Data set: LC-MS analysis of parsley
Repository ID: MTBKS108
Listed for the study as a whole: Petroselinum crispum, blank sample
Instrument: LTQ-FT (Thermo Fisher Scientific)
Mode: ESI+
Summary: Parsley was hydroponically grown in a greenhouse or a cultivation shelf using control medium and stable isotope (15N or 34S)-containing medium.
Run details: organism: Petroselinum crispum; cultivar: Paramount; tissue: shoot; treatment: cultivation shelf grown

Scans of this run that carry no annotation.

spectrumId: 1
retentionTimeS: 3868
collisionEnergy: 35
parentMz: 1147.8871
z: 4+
x: [770.693,827.190,876.749,926.223,961.571,1334.505,1335.131,1370.218,1419.996,1469.159]
i: [33.0,30.0,39.8,41.1,52.9,84.5,100.0,51.4,79.0,38.1]

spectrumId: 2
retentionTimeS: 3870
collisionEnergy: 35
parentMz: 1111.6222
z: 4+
x: [648.348,696.184,704.823,859.896,1012.896,1188.087,1363.943,1409.152,1518.605,1519.286]
i: [7.6,7.0,20.0,8.6,14.7,7.9,20.1,7.4,100.0,33.1]

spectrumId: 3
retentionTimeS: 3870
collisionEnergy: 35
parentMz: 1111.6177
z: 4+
x: [591.844,639.500,704.823,1012.887,1050.370,1144.425,1178.347,1364.004,1518.463,1575.060]
i: [8.5,7.1,17.6,12.2,6.5,7.2,6.0,21.7,100.0,7.0]

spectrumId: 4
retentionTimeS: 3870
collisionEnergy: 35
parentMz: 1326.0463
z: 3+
x: [990.657,1026.471,1214.948,1369.512,1418.732,1419.382,1475.592,1616.717,1617.353,1690.869]
i: [7.3,7.5,18.5,69.5,20.0,20.9,84.6,14.8,100.0,8.4]

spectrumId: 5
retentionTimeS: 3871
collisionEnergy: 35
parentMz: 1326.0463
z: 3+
x: [1215.023,1369.626,1370.484,1419.203,1475.751,1476.486,1616.742,1617.376,1618.112,1690.840]
i: [16.9,98.2,12.4,45.7,100.0,20.8,10.5,99.0,27.7,11.6]

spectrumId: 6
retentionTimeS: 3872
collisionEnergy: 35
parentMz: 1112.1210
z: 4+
x: [548.112,648.366,705.098,948.640,1050.317,1069.708,1363.882,1518.341,1519.292,1574.763]
i: [7.5,11.2,27.1,4.8,6.3,5.0,9.8,100.0,20.3,8.0]

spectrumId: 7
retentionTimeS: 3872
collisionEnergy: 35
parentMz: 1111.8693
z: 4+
x: [738.796,932.526,943.537,1061.122,1063.436,1067.606,1071.598,1075.629,1093.364,1326.932]
i: [15.7,14.0,29.6,31.4,95.0,78.2,29.9,100.0,20.0,27.3]

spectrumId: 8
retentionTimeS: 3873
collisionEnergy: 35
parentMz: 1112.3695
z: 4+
x: [526.701,591.802,648.551,696.136,705.000,859.632,1012.937,1364.186,1408.842,1518.830]
i: [3.4,5.0,11.0,8.6,16.5,6.2,12.8,10.5,5.3,100.0]

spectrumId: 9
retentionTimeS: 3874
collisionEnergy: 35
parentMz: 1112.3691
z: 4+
x: [648.535,704.901,705.565,1012.623,1013.227,1364.323,1408.833,1518.706,1519.662,1575.171]
i: [15.5,21.8,5.3,9.4,17.6,8.9,11.8,100.0,13.2,7.5]

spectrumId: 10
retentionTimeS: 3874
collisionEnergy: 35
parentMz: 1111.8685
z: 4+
x: [931.795,1009.129,1013.433,1025.090,1093.704,1094.756,1150.019,1295.307,1518.878,1575.809]
i: [30.2,51.8,21.7,19.6,50.6,19.8,76.1,42.2,100.0,18.9]

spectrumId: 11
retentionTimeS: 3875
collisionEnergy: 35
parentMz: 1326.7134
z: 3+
x: [1214.885,1238.552,1369.625,1370.462,1418.847,1419.592,1475.677,1476.345,1617.331,1618.030]
i: [13.0,10.7,62.0,22.6,15.1,34.1,63.2,27.3,100.0,48.3]

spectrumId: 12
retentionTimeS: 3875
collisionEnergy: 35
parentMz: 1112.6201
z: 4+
x: [591.639,648.352,704.917,705.603,1013.009,1050.610,1364.380,1487.283,1518.789,1519.593]
i: [6.8,9.6,24.5,14.0,28.6,7.4,15.5,6.8,100.0,48.1]

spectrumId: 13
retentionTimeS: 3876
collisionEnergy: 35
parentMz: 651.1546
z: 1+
x: [271.091,403.209,433.176,475.157,519.138,565.123,633.144]
i: [100.0,2.2,5.3,2.7,65.6,6.2,3.1]

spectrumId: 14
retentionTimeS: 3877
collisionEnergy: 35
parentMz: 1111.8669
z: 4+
x: [420.024,511.205,634.758,831.295,926.659,964.654,984.078,1036.415,1067.278,1068.013]
i: [16.8,19.8,16.6,12.3,8.4,14.1,18.6,16.7,100.0,5.9]

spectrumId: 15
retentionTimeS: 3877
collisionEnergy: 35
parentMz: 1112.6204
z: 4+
x: [648.302,696.263,705.090,1013.052,1050.827,1364.144,1364.906,1408.890,1518.826,1519.498]
i: [7.2,9.7,25.6,40.3,13.3,12.0,6.8,11.9,100.0,40.2]

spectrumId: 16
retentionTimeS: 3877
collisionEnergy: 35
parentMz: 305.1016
x: [203.013,287.169]
i: [100.0,2.4]

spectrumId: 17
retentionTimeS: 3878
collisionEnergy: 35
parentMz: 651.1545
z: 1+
x: [271.072,403.184,433.105,475.133,519.232,565.211,632.443,633.326]
i: [100.0,2.9,4.5,3.3,59.0,6.2,2.9,2.0]

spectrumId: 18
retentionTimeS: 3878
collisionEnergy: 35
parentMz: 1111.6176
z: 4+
x: [591.824,648.490,696.205,704.863,705.510,1013.085,1051.224,1364.525,1518.831,1519.457]
i: [10.0,10.1,8.0,13.0,21.5,14.8,8.1,17.7,100.0,52.8]

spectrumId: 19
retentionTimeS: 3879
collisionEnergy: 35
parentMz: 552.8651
x: [336.374,372.425,418.982,429.258,481.830,507.000,515.900,534.189,535.409,543.288]
i: [20.2,37.1,22.2,21.4,23.2,26.4,20.3,100.0,48.8,45.5]

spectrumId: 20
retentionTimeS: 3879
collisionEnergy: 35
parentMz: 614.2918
x: [438.899,554.475,569.397,570.336,582.187,584.508,585.373,595.556,596.446,605.245]
i: [24.7,22.5,54.3,29.6,24.6,29.8,22.7,61.8,100.0,42.0]

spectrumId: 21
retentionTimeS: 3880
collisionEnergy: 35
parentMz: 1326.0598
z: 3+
x: [1026.447,1127.495,1214.744,1220.592,1238.742,1369.531,1419.085,1475.608,1568.723,1617.235]
i: [7.9,7.0,9.8,7.9,6.5,74.0,30.4,60.2,6.9,100.0]

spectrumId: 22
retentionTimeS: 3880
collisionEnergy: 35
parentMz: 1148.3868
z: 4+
x: [770.632,867.845,876.604,925.997,961.596,1334.403,1369.815,1419.491,1468.777,1525.259]
i: [15.1,21.5,35.2,23.6,41.4,100.0,38.4,40.0,40.6,16.4]

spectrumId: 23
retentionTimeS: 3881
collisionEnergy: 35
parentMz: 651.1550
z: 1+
x: [271.082,403.266,433.158,475.226,501.146,519.208,565.125,632.311]
i: [100.0,2.5,3.8,2.9,2.1,60.4,4.4,2.1]

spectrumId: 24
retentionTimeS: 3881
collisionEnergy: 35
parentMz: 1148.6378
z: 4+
x: [770.521,827.018,876.680,925.968,961.557,1334.701,1370.106,1419.701,1469.265,1525.594]
i: [15.8,10.4,17.4,27.8,31.9,100.0,49.2,43.0,18.8,17.3]

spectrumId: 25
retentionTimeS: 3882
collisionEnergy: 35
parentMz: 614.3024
x: [525.379,540.347,555.313,567.385,569.083,581.482,595.399,596.318,597.451,606.044]
i: [26.8,39.2,25.2,29.5,28.3,35.3,100.0,54.0,33.4,26.0]

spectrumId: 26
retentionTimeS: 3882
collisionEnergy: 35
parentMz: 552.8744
x: [403.365,478.843,494.589,507.181,508.466,511.211,513.812,516.441,534.285,535.257]
i: [41.9,39.8,30.3,73.1,37.4,25.7,25.2,32.1,88.5,100.0]

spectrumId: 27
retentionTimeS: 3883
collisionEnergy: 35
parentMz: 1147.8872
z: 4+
x: [827.146,926.238,961.583,962.289,1334.308,1335.001,1370.583,1419.602,1469.298,1525.949]
i: [39.9,45.1,70.1,23.6,53.6,100.0,37.4,92.4,33.1,25.0]

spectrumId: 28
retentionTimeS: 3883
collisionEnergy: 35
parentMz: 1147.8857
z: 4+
x: [820.037,869.724,876.590,926.009,961.662,1334.378,1335.090,1369.839,1419.523,1469.125]
i: [8.0,10.1,19.5,25.5,18.8,100.0,8.1,35.2,28.5,17.1]

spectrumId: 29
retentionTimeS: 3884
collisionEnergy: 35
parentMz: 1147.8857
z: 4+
x: [343.408,713.953,743.148,786.689,827.696,953.527,985.589,1014.445,1072.064,1334.315]
i: [45.2,85.3,49.8,48.1,73.2,100.0,46.1,50.4,50.3,52.2]

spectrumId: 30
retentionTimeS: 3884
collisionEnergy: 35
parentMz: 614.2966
x: [245.883,281.255,467.534,525.938,551.403,567.271,569.348,570.482,595.388,596.402]
i: [18.0,18.6,22.2,22.2,19.1,23.7,28.3,43.2,84.1,100.0]

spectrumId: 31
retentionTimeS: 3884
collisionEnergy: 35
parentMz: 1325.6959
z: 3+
x: [1369.755,1370.357,1419.391,1420.185,1462.318,1475.767,1476.516,1604.125,1617.736,1618.565]
i: [36.2,26.4,26.7,14.7,9.8,40.7,39.2,20.5,100.0,16.6]

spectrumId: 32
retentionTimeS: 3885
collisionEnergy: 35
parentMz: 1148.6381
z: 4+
x: [826.958,876.804,925.969,961.713,1334.639,1369.783,1370.527,1419.757,1469.087,1525.870]
i: [22.7,32.9,22.6,41.8,100.0,16.7,24.2,42.1,31.8,24.5]

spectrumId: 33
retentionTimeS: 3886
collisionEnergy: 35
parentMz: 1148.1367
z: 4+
x: [617.475,884.996,926.271,930.460,984.844,1017.011,1115.841,1129.657,1296.616,1333.918]
i: [34.4,33.3,22.5,22.3,24.3,26.7,41.6,100.0,34.5,27.6]

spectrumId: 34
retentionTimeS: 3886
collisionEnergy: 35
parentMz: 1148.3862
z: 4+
x: [826.937,876.525,912.025,926.203,937.934,961.494,1334.391,1369.983,1419.453,1468.968]
i: [22.1,37.1,13.0,27.5,12.0,34.5,100.0,51.6,32.2,26.9]

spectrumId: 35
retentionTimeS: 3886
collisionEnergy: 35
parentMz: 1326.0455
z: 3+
x: [1215.415,1369.735,1370.418,1419.580,1462.566,1475.779,1476.630,1604.231,1617.426,1618.205]
i: [19.1,70.4,27.2,44.1,21.7,72.4,56.2,31.5,100.0,61.0]

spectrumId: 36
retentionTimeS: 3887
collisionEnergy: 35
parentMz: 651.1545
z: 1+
x: [271.128,272.165,433.184,475.136,519.188,520.255,565.337]
i: [100.0,13.0,4.6,3.3,59.4,14.2,5.5]

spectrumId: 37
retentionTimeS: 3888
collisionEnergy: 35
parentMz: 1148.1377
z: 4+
x: [329.359,505.283,730.579,817.845,901.150,916.596,978.538,984.621,1420.579,1520.013]
i: [100.0,63.4,58.8,67.0,59.9,52.6,71.0,70.7,72.3,65.2]

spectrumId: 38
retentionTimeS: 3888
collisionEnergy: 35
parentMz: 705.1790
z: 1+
x: [507.240,534.492,620.306,648.304,668.468,673.672,682.406,686.562,687.477,696.762]
i: [32.7,27.4,26.5,46.3,24.0,26.5,28.0,93.1,100.0,48.7]

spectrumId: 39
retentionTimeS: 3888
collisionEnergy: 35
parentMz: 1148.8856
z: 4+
x: [827.371,876.614,926.243,961.760,1334.645,1335.421,1370.131,1370.791,1419.723,1469.306]
i: [23.9,36.4,27.0,53.0,100.0,56.7,39.9,23.6,54.7,33.2]

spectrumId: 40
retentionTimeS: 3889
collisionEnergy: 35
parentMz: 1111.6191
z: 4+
x: [648.607,705.145,706.011,1013.241,1364.611,1409.057,1409.816,1518.924,1519.580,1520.437]
i: [20.6,26.4,4.7,25.2,19.1,5.4,5.6,45.8,100.0,6.7]

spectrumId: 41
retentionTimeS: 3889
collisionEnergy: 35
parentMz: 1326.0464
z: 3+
x: [1369.562,1370.393,1419.610,1462.621,1475.931,1476.567,1604.011,1617.309,1617.968,1618.599]
i: [73.7,79.2,64.4,31.8,100.0,64.9,22.4,99.5,81.9,43.6]

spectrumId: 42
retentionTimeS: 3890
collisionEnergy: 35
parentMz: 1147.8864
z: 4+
x: [876.507,926.173,961.834,1334.731,1335.497,1370.240,1370.923,1420.038,1469.247,1525.762]
i: [25.9,20.8,54.0,100.0,21.9,31.7,19.0,47.2,21.7,17.9]

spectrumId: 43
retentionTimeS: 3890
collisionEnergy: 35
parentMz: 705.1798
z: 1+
x: [525.366,543.494,638.975,648.496,649.248,669.406,682.250,686.247,687.385,696.102]
i: [14.0,16.0,31.7,64.0,14.3,26.0,29.0,40.5,100.0,46.5]

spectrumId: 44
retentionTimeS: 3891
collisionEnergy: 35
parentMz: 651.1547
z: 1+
x: [271.064,272.173,433.063,475.204,519.141,520.225,565.110,566.142,633.411]
i: [100.0,12.9,3.9,2.5,57.3,17.2,5.9,2.2,2.5]

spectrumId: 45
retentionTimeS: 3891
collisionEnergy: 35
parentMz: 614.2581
x: [279.221,419.314,532.131,569.546,577.499,581.238,582.389,585.495,595.335,596.439]
i: [17.4,22.3,21.2,33.2,20.4,25.0,32.5,19.6,65.8,100.0]

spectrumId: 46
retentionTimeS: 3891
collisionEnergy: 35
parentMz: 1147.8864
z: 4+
x: [876.660,926.226,961.648,962.680,1334.712,1335.482,1370.067,1370.858,1420.288,1469.467]
i: [42.1,52.5,40.4,35.2,100.0,90.7,31.2,40.0,40.5,37.8]

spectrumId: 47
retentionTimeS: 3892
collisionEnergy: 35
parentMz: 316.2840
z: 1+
x: [109.033,250.113,251.235,262.300,268.248,280.308,298.288]
i: [2.0,2.2,2.5,4.9,2.6,71.1,100.0]

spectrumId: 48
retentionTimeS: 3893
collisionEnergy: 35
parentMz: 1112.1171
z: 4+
x: [583.491,704.995,859.537,949.407,1012.734,1363.867,1408.838,1518.487,1519.259,1575.193]
i: [10.3,35.3,15.5,10.1,39.1,14.5,29.8,100.0,10.3,10.2]

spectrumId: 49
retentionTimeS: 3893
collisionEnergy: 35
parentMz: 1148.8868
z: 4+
x: [827.192,876.755,926.182,961.931,1334.691,1335.474,1370.218,1419.742,1469.246,1526.100]
i: [18.4,38.4,22.5,37.0,100.0,31.3,46.7,32.5,27.8,14.7]

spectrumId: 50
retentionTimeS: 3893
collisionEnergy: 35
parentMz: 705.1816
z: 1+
x: [505.921,525.948,541.952,542.845,592.301,620.167,639.936,648.577,686.448,687.502]
i: [35.8,42.1,36.7,35.3,35.5,32.6,42.4,100.0,69.7,79.7]

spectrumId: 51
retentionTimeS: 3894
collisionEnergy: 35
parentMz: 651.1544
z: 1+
x: [271.032,272.103,403.211,433.114,475.186,519.127,520.249,565.123,633.326]
i: [100.0,13.0,2.7,6.1,2.9,60.6,13.7,6.2,2.4]

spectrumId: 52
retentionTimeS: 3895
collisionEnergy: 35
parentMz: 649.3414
x: [312.194,469.259,511.178,592.566,599.221,604.938,605.620,613.493,630.526,631.281]
i: [12.1,13.6,24.0,30.7,25.1,29.4,21.7,35.6,27.2,100.0]

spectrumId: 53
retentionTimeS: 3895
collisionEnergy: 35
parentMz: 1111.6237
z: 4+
x: [592.122,648.543,704.969,859.886,1012.886,1363.817,1364.437,1408.728,1518.076,1518.795]
i: [4.5,10.8,25.1,7.5,16.1,7.6,8.8,5.2,8.3,100.0]

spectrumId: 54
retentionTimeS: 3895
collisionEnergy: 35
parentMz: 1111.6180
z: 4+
x: [639.630,648.398,704.979,859.489,1012.684,1090.415,1296.168,1363.765,1408.863,1518.404]
i: [10.9,9.4,27.5,7.1,8.1,6.8,5.6,10.9,10.7,100.0]

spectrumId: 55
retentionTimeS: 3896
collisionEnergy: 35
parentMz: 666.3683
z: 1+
x: [439.440,469.197,483.546,565.298,572.560,614.745,630.091,631.456,643.492,648.551]
i: [32.0,100.0,35.1,31.9,34.3,35.2,31.6,45.4,31.4,49.1]

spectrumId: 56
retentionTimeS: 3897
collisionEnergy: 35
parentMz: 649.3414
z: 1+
x: [408.478,604.036,605.475,613.223,617.164,621.709,625.259,630.835,631.501,634.901]
i: [22.8,26.3,30.2,40.3,23.3,30.2,26.0,76.3,100.0,22.0]

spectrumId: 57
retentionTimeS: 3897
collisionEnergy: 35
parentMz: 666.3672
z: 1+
x: [325.194,469.392,487.036,573.264,630.183,631.118,634.399,647.934,648.621,649.771]
i: [61.1,59.9,53.0,28.8,35.5,30.9,33.7,59.0,100.0,28.6]

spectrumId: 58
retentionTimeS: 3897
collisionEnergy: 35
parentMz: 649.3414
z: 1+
x: [184.022,488.312,511.376,561.186,606.695,617.496,618.254,631.378,632.389,634.573]
i: [9.3,10.6,12.0,11.0,15.0,10.7,18.2,73.3,100.0,10.5]

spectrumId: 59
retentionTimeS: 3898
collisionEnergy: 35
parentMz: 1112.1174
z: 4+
x: [639.832,695.944,704.939,1006.975,1012.646,1149.472,1363.999,1413.768,1518.505,1574.771]
i: [7.9,7.0,28.4,6.2,8.1,8.0,8.3,11.6,100.0,11.2]

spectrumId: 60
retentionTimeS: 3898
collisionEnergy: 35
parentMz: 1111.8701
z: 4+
x: [635.524,691.883,733.458,943.473,981.575,1021.624,1121.963,1186.820]
i: [29.2,28.4,9.0,100.0,20.0,21.6,15.1,58.4]

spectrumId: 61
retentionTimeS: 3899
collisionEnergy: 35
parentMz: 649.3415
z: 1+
x: [313.164,361.131,407.321,487.147,573.137,578.329,585.327,589.427,630.559,631.397]
i: [16.0,16.4,16.9,16.0,31.7,17.6,17.3,25.6,46.9,100.0]

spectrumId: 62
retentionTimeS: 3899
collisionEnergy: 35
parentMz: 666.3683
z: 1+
x: [325.255,469.259,486.754,630.057,631.173,634.230,643.002,647.116,648.476,656.840]
i: [26.6,62.9,27.0,41.2,36.4,38.9,26.1,30.6,100.0,31.8]

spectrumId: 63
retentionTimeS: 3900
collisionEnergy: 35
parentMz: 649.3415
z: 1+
x: [184.004,509.384,512.610,568.131,606.468,618.440,625.924,631.659,632.603,633.442]
i: [16.1,8.0,11.6,9.2,10.3,13.7,10.8,36.0,100.0,12.4]

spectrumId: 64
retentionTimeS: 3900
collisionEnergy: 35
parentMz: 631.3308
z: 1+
x: [307.306,323.329,341.393,349.274,391.376,415.420,433.341,451.317,469.340,613.305]
i: [70.8,29.1,27.6,38.3,25.7,86.8,50.4,100.0,22.0,43.6]

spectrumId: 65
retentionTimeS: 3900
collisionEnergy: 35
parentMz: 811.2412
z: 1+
x: [271.082,433.230,475.111,501.172,519.143,563.338,724.784,725.393,792.448]
i: [79.0,8.5,3.2,2.6,100.0,7.5,2.8,3.2,2.4]

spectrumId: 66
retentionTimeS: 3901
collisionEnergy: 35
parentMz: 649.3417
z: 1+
x: [270.887,457.459,493.266,511.349,519.320,571.057,600.258,614.369,631.540,632.340]
i: [18.8,8.3,12.4,9.5,12.0,8.6,15.0,12.4,29.2,100.0]

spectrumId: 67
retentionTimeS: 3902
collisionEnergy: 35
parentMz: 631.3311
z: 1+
x: [215.153,307.224,323.236,341.328,349.403,359.264,415.372,433.371,451.329,469.267]
i: [20.8,70.8,25.4,24.9,26.0,17.5,73.4,50.6,100.0,33.6]

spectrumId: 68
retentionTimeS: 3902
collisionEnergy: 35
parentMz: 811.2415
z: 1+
x: [271.088,313.119,433.076,475.290,501.145,519.161,545.404,563.286,725.061,793.398]
i: [86.8,4.5,7.0,2.6,2.3,100.0,2.6,8.7,4.7,3.7]

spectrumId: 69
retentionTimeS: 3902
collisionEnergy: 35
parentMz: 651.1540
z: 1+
x: [271.156,403.232,433.207,475.213,519.147,565.186,632.414,633.299]
i: [100.0,2.3,4.1,3.4,59.9,3.9,3.8,2.7]

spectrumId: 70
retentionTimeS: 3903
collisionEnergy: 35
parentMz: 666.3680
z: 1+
x: [243.224,287.037,455.426,470.211,588.315,632.497,635.406,646.441,648.519,649.360]
i: [15.9,24.6,16.4,22.7,16.9,24.0,51.3,21.5,34.7,100.0]

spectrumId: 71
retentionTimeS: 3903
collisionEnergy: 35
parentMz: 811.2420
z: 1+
x: [271.071,313.144,433.066,475.183,501.231,519.229,563.137,725.119]
i: [84.0,3.3,7.7,3.1,2.6,100.0,6.1,3.8]

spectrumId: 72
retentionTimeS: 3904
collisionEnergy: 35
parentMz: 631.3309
x: [215.177,307.298,323.245,341.327,349.367,415.387,433.328,451.367,469.378,613.399]
i: [23.1,65.0,28.9,22.1,27.8,62.2,70.0,100.0,34.5,21.1]

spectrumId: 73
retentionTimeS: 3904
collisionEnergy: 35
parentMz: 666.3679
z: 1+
x: [453.326,455.253,535.232,621.215,621.826,635.365,636.924,644.410,649.410,650.821]
i: [44.1,71.3,40.9,54.5,58.5,100.0,36.0,35.0,39.8,35.0]

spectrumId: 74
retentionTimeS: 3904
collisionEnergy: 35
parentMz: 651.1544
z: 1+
x: [271.134,403.240,433.138,475.198,519.142,565.235,632.347,633.366]
i: [100.0,2.8,5.1,3.5,56.2,6.8,4.9,3.9]

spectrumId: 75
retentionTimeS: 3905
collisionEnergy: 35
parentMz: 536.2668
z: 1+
x: [326.216,354.269,372.251,390.238,518.308]
i: [2.1,8.7,100.0,3.2,3.5]

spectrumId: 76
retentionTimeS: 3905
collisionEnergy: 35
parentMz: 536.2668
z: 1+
x: [326.210,354.267,372.254,390.345,518.369]
i: [2.3,8.9,100.0,3.7,3.3]

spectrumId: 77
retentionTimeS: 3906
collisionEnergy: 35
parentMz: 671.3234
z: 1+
x: [305.151,347.260,365.243,421.247,509.387,510.478,653.389]
i: [3.0,15.8,28.2,17.3,100.0,12.4,3.1]

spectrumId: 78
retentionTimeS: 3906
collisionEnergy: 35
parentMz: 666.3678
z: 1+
x: [287.141,475.225,535.076,581.177,621.362,635.245,648.420,649.107,649.961,658.589]
i: [66.7,62.5,100.0,80.6,65.7,76.7,71.4,77.0,91.4,73.1]

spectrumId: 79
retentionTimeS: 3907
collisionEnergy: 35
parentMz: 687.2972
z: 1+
x: [323.078,436.880,455.260,511.190,639.002,659.367,661.818,667.240,668.550,669.390]
i: [20.7,23.7,100.0,15.2,16.8,18.8,11.3,11.9,35.7,42.1]

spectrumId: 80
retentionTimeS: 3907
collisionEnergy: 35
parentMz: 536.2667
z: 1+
x: [354.257,372.243,390.367,518.201]
i: [9.7,100.0,4.0,3.9]

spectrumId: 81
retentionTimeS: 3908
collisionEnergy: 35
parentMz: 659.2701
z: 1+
x: [303.115,494.152,583.409,599.406,627.238,641.379]
i: [2.8,2.6,14.1,3.2,100.0,5.5]

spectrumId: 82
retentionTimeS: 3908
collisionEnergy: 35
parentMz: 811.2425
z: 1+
x: [271.071,272.051,313.200,433.130,475.145,519.178,520.167,563.274,564.197,725.199]
i: [78.5,10.5,2.5,8.3,3.2,100.0,24.3,5.4,2.7,4.6]

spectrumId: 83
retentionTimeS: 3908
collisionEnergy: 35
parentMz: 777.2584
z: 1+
x: [271.046,313.203,433.211,475.100,501.138,519.146,529.296,691.267,758.735]
i: [100.0,2.1,8.3,5.0,2.2,71.8,6.4,8.5,4.2]

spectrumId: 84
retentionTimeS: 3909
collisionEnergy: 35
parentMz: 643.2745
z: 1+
x: [490.368,611.279]
i: [3.1,100.0]

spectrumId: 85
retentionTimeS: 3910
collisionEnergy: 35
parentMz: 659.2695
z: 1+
x: [303.206,494.314,583.326,599.440,627.253,641.429]
i: [3.1,3.5,12.0,3.8,100.0,4.8]

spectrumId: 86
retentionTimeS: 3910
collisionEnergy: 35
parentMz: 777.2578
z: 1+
x: [271.127,313.146,433.174,475.270,501.310,519.139,529.305,691.245,758.584,759.381]
i: [100.0,2.2,6.7,4.5,2.6,70.8,6.0,7.5,2.3,3.1]

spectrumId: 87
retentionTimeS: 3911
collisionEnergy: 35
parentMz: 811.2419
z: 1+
x: [271.093,272.141,313.231,433.099,475.264,519.150,520.230,563.287,564.329,793.690]
i: [83.4,20.2,4.4,6.3,3.6,100.0,41.5,6.2,3.9,4.5]

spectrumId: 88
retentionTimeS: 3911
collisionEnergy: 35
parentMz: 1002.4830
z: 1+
x: [675.478,693.405,711.343,765.575,804.396,822.463,840.414,855.381,873.412,984.569]
i: [5.4,53.0,2.8,3.0,2.7,15.5,100.0,9.0,2.5,5.0]

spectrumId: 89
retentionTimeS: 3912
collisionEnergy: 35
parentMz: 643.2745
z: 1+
x: [325.284,490.186,611.273]
i: [2.1,3.7,100.0]

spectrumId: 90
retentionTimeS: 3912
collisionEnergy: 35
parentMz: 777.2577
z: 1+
x: [271.074,433.127,475.265,501.198,519.117,529.187,691.251,759.274]
i: [100.0,8.0,5.7,2.1,74.1,5.6,6.4,2.5]

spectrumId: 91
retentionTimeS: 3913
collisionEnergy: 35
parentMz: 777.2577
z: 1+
x: [271.070,272.084,433.128,519.170,520.152,529.350,530.308,691.150,692.270,759.591]
i: [100.0,36.6,5.2,65.0,38.8,5.8,3.7,4.4,3.9,4.1]

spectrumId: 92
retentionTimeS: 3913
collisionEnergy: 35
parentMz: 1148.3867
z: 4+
x: [770.424,869.574,876.767,905.161,911.972,961.466,1334.358,1369.900,1419.468,1468.878]
i: [17.3,10.4,13.9,10.5,9.4,47.3,100.0,35.0,16.7,26.9]

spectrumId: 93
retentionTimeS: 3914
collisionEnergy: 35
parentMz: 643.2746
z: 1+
x: [490.231,611.286,612.302]
i: [4.6,100.0,35.7]

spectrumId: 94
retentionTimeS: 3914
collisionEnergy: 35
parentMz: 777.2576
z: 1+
x: [271.092,272.057,433.109,475.196,519.171,520.223,529.343,691.190,692.253,759.251]
i: [100.0,23.4,4.8,3.9,68.3,27.3,4.5,4.9,4.8,3.7]

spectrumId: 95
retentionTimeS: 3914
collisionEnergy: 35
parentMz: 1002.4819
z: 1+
x: [675.442,693.502,711.352,765.620,822.445,840.529,855.414,984.413]
i: [4.6,46.6,2.4,3.1,15.6,100.0,9.3,4.6]

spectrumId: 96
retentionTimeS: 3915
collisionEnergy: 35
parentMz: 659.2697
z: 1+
x: [303.231,494.149,583.381,584.448,599.273,600.385,627.228,628.250,641.303,642.309]
i: [2.9,3.8,8.0,13.5,2.4,3.5,87.7,100.0,4.4,5.2]

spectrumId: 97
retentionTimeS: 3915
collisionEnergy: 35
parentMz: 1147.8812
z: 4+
x: [770.503,827.012,876.588,961.785,1121.674,1334.398,1369.911,1419.464,1468.794,1525.405]
i: [13.3,23.1,26.8,51.3,20.5,100.0,33.2,36.8,12.1,12.8]

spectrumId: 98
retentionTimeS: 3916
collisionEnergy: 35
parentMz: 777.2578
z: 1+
x: [271.090,272.075,433.048,475.189,519.187,520.231,529.229,530.351,691.216,692.143]
i: [100.0,37.4,6.0,3.5,64.8,38.0,4.7,3.8,6.7,5.7]

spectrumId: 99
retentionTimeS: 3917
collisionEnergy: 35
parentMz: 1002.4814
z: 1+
x: [675.510,693.484,711.413,765.442,804.461,822.395,840.415,855.301,984.496]
i: [5.3,44.6,2.5,2.8,3.4,16.5,100.0,8.5,4.9]

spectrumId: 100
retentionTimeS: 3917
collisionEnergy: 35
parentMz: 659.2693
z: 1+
x: [303.048,494.273,495.270,583.467,584.369,600.388,627.268,628.314,641.401,642.373]
i: [4.4,2.2,2.5,6.4,9.9,3.8,65.0,100.0,4.8,4.0]

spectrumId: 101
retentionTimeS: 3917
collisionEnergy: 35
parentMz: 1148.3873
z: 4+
x: [713.912,813.002,876.620,925.957,961.548,1334.439,1370.005,1468.895,1582.151,1673.622]
i: [21.4,12.1,36.1,11.8,40.4,100.0,20.6,29.6,24.2,13.0]

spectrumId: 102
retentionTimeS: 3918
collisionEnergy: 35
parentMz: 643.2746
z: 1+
x: [325.162,478.195,490.203,611.325,612.302]
i: [2.3,2.3,2.7,100.0,36.5]

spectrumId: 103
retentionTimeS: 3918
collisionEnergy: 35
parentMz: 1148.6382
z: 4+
x: [770.818,826.808,876.500,926.009,961.524,1334.625,1370.172,1419.328,1419.937,1469.095]
i: [9.9,9.3,15.8,15.2,23.3,100.0,39.7,18.4,29.0,25.9]

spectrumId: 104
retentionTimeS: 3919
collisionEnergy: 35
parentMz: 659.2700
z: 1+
x: [303.137,494.214,495.303,583.317,584.425,600.301,627.243,628.249,641.287,642.343]
i: [2.4,3.3,2.2,6.6,11.3,3.2,56.0,100.0,4.2,4.9]

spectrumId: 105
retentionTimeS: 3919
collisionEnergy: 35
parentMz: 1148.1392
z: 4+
x: [575.459,641.453,814.343,827.207,841.460,893.586,1103.480,1115.298,1469.304,1470.924]
i: [17.6,25.8,15.6,23.5,17.7,14.9,100.0,19.0,15.1,16.1]

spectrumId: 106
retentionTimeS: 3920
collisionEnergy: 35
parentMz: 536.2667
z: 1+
x: [267.183,354.255,355.235,372.264,373.270,390.418,391.294,518.251,519.267]
i: [2.0,8.2,5.7,100.0,47.7,4.3,2.5,2.9,2.9]

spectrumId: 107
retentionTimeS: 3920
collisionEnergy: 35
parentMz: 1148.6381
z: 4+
x: [827.071,876.578,961.770,1334.619,1369.965,1370.624,1419.344,1420.004,1469.121,1525.853]
i: [18.3,22.6,35.8,100.0,34.8,17.8,16.3,19.1,13.7,12.7]

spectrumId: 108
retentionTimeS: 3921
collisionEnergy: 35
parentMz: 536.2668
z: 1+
x: [354.191,355.355,372.302,373.341,390.263,518.177,519.298]
i: [7.8,4.4,100.0,46.9,3.2,2.5,3.3]

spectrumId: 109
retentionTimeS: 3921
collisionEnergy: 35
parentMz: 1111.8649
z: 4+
x: [433.364,499.199,754.076,820.761,935.617,981.261,1038.952,1041.688,1087.917,1093.719]
i: [33.2,36.1,33.5,24.5,58.3,44.7,41.4,26.8,100.0,23.6]

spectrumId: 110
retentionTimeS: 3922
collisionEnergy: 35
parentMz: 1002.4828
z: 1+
x: [675.475,693.429,694.431,822.468,823.533,840.414,841.530,855.391,856.443,984.430]
i: [3.5,36.7,16.7,16.0,6.3,100.0,35.5,8.9,3.5,4.9]

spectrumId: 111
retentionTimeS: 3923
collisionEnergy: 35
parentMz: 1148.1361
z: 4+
x: [876.714,925.972,926.682,961.485,962.188,1121.928,1334.696,1370.147,1419.613,1525.800]
i: [20.2,24.8,22.2,17.0,14.1,11.9,100.0,42.7,40.3,13.6]

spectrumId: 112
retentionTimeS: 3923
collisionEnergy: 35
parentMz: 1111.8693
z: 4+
x: [704.779,988.795,1012.771,1050.574,1060.274,1067.658,1095.881,1363.880,1518.464,1519.379]
i: [41.2,13.0,23.4,6.3,9.6,6.5,8.6,13.5,100.0,9.9]

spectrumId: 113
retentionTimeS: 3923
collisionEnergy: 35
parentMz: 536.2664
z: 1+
x: [354.265,355.322,372.262,373.293,390.312,391.407,518.206,519.264]
i: [7.1,4.4,100.0,44.3,3.5,2.0,2.5,3.1]

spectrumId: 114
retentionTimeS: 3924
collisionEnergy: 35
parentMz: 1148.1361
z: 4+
x: [769.622,855.933,905.009,1000.190,1061.558,1077.878,1115.251,1130.667,1251.965,1418.411]
i: [52.2,83.5,100.0,74.7,55.8,39.9,58.6,42.2,94.2,78.1]

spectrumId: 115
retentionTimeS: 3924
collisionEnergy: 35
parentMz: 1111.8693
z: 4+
x: [591.732,695.671,704.850,1012.948,1050.752,1364.033,1377.242,1408.842,1518.208,1519.003]
i: [6.6,7.0,24.3,21.2,18.5,24.6,4.9,9.9,12.2,100.0]

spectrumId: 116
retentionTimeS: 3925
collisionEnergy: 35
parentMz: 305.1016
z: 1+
x: [203.038,287.209]
i: [100.0,2.1]

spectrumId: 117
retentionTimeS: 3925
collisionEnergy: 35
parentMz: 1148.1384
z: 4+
x: [621.039,770.249,810.914,876.287,1102.393,1103.780,1115.758,1129.768,1334.635,1419.422]
i: [100.0,59.1,39.1,52.2,29.0,42.6,54.8,91.7,55.5,28.6]

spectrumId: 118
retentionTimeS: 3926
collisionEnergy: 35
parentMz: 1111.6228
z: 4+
x: [582.762,696.243,704.986,755.081,906.940,1012.913,1093.480,1408.937,1518.406,1519.055]
i: [18.9,14.6,17.0,7.4,14.2,10.0,15.3,10.0,100.0,12.2]
